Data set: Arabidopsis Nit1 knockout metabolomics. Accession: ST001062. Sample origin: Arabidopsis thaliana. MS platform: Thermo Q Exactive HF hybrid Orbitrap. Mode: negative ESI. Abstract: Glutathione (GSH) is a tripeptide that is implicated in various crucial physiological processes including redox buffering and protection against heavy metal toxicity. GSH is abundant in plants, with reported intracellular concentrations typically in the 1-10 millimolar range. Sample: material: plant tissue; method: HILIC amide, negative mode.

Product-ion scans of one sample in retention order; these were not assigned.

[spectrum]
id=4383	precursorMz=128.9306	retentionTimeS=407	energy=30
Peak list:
61.217 (1000); 62.567 (979); 71.672 (938)

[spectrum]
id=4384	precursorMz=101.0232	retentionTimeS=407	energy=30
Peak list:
65.337 (577); 70.726 (542); 73.028 (1000); 92.430 (572); 93.114 (582); 101.023 (757)

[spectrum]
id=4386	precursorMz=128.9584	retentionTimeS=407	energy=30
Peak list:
54.488 (894); 57.186 (1000); 60.482 (841); 61.957 (989); 66.842 (812); 67.474 (935); 75.280 (847); 79.291 (830); 82.029 (908); 91.283 (807)
115.832 (893); 121.503 (906)

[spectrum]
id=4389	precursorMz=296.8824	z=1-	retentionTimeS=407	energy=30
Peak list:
128.959 (1000)

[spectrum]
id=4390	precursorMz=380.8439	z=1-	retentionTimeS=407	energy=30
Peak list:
128.959 (1000)

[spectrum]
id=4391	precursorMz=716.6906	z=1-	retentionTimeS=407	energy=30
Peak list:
128.959 (1000); 212.921 (79); 296.883 (260); 380.843 (46)

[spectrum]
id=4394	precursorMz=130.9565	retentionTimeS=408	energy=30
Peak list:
50.086 (824); 56.214 (974); 59.372 (914); 63.465 (834); 63.634 (910); 80.121 (851); 108.386 (1000); 118.579 (904)

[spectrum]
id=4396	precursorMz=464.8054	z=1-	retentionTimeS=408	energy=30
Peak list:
128.959 (1000); 212.921 (34)

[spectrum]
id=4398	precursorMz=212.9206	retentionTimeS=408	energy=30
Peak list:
128.959 (1000)

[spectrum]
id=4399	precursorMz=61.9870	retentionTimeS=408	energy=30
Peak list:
61.987 (1000)

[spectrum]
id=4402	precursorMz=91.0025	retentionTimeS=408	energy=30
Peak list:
63.272 (1000); 63.825 (882); 68.807 (999); 69.594 (919)

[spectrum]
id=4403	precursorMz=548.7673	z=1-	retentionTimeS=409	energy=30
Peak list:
128.959 (1000); 212.921 (62); 296.882 (84)

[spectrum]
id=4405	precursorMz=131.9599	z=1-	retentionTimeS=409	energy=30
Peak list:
52.242 (1000); 62.268 (841); 76.597 (991); 85.697 (955); 86.052 (964); 122.100 (950); 124.778 (981)

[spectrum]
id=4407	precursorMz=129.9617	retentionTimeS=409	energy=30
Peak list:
91.765 (838); 101.297 (868); 104.137 (1000); 121.537 (808)

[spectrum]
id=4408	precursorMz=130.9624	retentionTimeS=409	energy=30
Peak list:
51.068 (868); 51.917 (659); 63.063 (800); 76.944 (812); 79.017 (631); 81.068 (717); 81.114 (821); 84.940 (709); 84.989 (750); 85.991 (845)
91.900 (1000); 93.104 (794); 97.051 (764); 111.869 (768)

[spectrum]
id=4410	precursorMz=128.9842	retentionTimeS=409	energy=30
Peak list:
57.013 (875); 60.387 (875); 62.125 (987); 108.757 (970); 113.805 (1000)

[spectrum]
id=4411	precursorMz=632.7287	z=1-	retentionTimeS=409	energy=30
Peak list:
128.958 (1000); 212.921 (63); 296.883 (135)

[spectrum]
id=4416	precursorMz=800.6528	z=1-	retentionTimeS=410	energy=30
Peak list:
128.959 (1000); 212.921 (87); 296.883 (286); 380.844 (94)

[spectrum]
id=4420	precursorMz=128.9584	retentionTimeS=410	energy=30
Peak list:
98.007 (1000); 109.245 (813)

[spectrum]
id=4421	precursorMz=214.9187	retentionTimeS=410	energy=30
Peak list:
61.982 (34); 99.857 (34); 128.959 (1000); 130.956 (879); 142.133 (40)

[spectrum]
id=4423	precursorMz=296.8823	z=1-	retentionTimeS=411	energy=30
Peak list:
128.959 (1000)

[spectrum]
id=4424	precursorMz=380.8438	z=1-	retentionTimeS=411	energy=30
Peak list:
128.959 (1000)

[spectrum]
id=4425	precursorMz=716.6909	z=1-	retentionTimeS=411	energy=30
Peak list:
128.959 (1000); 212.921 (60); 296.882 (177); 380.842 (30)

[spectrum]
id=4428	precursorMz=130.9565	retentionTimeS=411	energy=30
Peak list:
88.533 (1000); 92.281 (971); 125.895 (862)

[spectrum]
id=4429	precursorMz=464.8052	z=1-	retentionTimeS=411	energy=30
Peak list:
128.959 (1000); 212.921 (34)

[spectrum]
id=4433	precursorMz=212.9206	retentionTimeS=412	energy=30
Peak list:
128.959 (1000)

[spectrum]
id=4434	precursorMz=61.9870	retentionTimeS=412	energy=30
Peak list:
61.987 (1000)

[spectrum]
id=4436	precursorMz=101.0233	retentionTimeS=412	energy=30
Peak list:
54.107 (815); 73.028 (1000); 94.493 (788); 97.995 (772)

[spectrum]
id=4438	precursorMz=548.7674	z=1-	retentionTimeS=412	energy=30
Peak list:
128.959 (1000); 212.921 (61); 296.882 (67)

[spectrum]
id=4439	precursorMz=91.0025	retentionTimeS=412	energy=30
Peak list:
62.546 (1000); 72.237 (972); 84.621 (998)
